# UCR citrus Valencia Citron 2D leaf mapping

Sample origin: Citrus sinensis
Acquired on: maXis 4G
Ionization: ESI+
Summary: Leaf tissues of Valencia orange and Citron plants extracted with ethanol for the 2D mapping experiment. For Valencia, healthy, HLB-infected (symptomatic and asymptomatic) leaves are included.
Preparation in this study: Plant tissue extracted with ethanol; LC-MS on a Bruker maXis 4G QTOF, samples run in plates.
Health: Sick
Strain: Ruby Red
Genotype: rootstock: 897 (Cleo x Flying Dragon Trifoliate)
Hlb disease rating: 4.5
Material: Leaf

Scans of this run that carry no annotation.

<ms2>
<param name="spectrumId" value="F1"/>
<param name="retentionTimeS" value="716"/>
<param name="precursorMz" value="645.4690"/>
<mass>645.4697 333.1921 333.2232 642.4412 389.2258 308.8195 520.5179 363.2328 234.9998 282.8258 491.3961 257.1489 81.0691 112.0726 589.4849 101.0971 586.9925 146.0996 459.3640 95.0843 305.8471 489.2784</mass>
<intensity>100.00 7.07 5.33 5.33 5.07 4.67 4.53 4.40 4.27 4.27 4.00 3.73 3.47 3.47 3.47 3.33 3.33 3.20 3.20 3.07 3.07 3.07</intensity>
</ms2>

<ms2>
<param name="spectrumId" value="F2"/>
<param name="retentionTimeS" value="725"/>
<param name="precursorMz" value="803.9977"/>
<mass>800.5270 804.0007 335.2573 497.3164 801.5322 498.3129 799.5239 521.2947 335.1519 337.1598 225.0434 409.1829 522.2993 163.1571 333.1469 253.0703 239.0560 520.2997 91.0394 336.2632 167.0359 332.1606</mass>
<intensity>100.00 51.37 30.52 22.24 22.17 9.90 8.68 8.47 7.87 6.57 6.03 5.76 5.76 5.56 5.29 5.15 5.02 5.02 4.95 4.88 4.61 4.61</intensity>
</ms2>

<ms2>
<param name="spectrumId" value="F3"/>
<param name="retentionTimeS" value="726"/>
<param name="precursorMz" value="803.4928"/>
<mass>799.5228 800.5293 803.4960 497.3219 521.2949 801.5263 520.3013 498.3159 799.4200 335.2535 176.9668 335.1570 91.0413 119.0821 571.2245 207.0005 499.3405</mass>
<intensity>100.00 47.22 17.33 7.83 6.58 6.20 4.90 4.61 4.56 3.99 3.07 2.79 2.69 2.26 2.26 2.11 2.11</intensity>
</ms2>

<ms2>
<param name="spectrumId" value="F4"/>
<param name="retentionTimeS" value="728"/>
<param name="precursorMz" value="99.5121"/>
<mass>97.0100 78.9967 97.9962 74.9377</mass>
<intensity>100.00 39.23 39.23 29.13</intensity>
</ms2>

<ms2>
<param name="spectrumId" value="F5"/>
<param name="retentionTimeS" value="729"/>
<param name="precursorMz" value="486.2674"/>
<mass>358.1461 486.2617 310.0970 335.1501 359.1433 188.9712 332.1538 335.2593 323.1060 336.1603 97.0271 367.1466 176.9871 205.0173 356.1567 313.2791 311.0962 85.0275 145.0519 127.0388 147.9668 189.0137</mass>
<intensity>100.00 41.41 39.79 37.89 33.47 21.14 13.22 13.07 12.63 12.63 12.19 11.46 11.16 11.16 11.01 10.72 9.40 9.25 8.96 8.66 8.37 8.07</intensity>
</ms2>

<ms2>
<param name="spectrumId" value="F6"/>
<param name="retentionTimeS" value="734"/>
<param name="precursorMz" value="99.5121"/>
<mass>97.0088 88.0024 89.0024</mass>
<intensity>100.00 56.88 28.44</intensity>
</ms2>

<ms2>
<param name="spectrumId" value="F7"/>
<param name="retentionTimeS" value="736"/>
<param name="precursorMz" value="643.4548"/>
<mass>643.4545 331.1846 640.9559 366.2367 332.1925 537.7056 402.7580 387.2159 640.4354 277.2213 306.8296 596.9797 507.1564 614.7766 548.6293 639.4406 206.2036 273.1893 484.7131 491.4165 515.1425 641.7542</mass>
<intensity>100.00 10.94 5.26 4.73 4.42 4.42 3.99 3.78 3.37 3.26 3.26 3.26 3.16 3.16 2.94 2.94 2.84 2.84 2.73 2.73 2.73 2.73</intensity>
</ms2>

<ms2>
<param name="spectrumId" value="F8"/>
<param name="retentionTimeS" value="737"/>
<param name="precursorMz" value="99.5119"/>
<mass>97.0088 88.0057</mass>
<intensity>100.00 22.52</intensity>
</ms2>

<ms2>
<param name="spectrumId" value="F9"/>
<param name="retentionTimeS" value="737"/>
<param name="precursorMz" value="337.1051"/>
<mass>298.2055 222.8555 335.1515 321.1502 330.8929 168.0939 296.9378 315.0682 150.9326 304.9639 254.9006 293.8498 335.3153 293.8737 264.8354 210.8912 235.0818</mass>
<intensity>100.00 89.22 86.54 75.72 70.30 67.58 56.80 54.07 51.39 48.66 45.97 45.97 45.97 40.56 37.86 35.15 29.74</intensity>
</ms2>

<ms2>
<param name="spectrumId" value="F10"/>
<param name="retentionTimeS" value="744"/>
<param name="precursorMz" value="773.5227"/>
<mass>773.5167 519.2948 495.2968 311.2496 336.2603 591.5029 496.2955 437.2465 770.6812 520.2977 374.2527 521.3206 647.4246 729.1885 219.2667 464.3568 579.5159 313.0331 704.4614 229.1489 769.5610 495.1859</mass>
<intensity>100.00 4.37 2.65 2.37 2.37 2.00 1.95 1.91 1.81 1.72 1.58 1.53 1.53 1.53 1.49 1.44 1.44 1.39 1.39 1.35 1.35 1.30</intensity>
</ms2>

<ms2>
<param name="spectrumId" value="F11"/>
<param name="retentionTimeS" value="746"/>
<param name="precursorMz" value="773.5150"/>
<mass>773.5196 495.2940 496.2943 728.9855 284.8137 219.1392 446.1648 461.3160 148.0676 669.6509 560.8932 576.7170 609.4598 637.9719 215.0072 221.1533 349.1362 222.0971 162.9058 368.0026 604.6144 722.7582</mass>
<intensity>100.00 8.95 5.48 5.48 4.62 4.33 4.18 4.18 4.04 4.04 3.90 3.90 3.90 3.90 3.75 3.75 3.75 3.61 3.46 3.46 3.46 3.46</intensity>
</ms2>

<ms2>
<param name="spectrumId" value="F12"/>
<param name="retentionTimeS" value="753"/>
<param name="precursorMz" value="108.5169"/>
<mass>98.0123</mass>
<intensity>100.00</intensity>
</ms2>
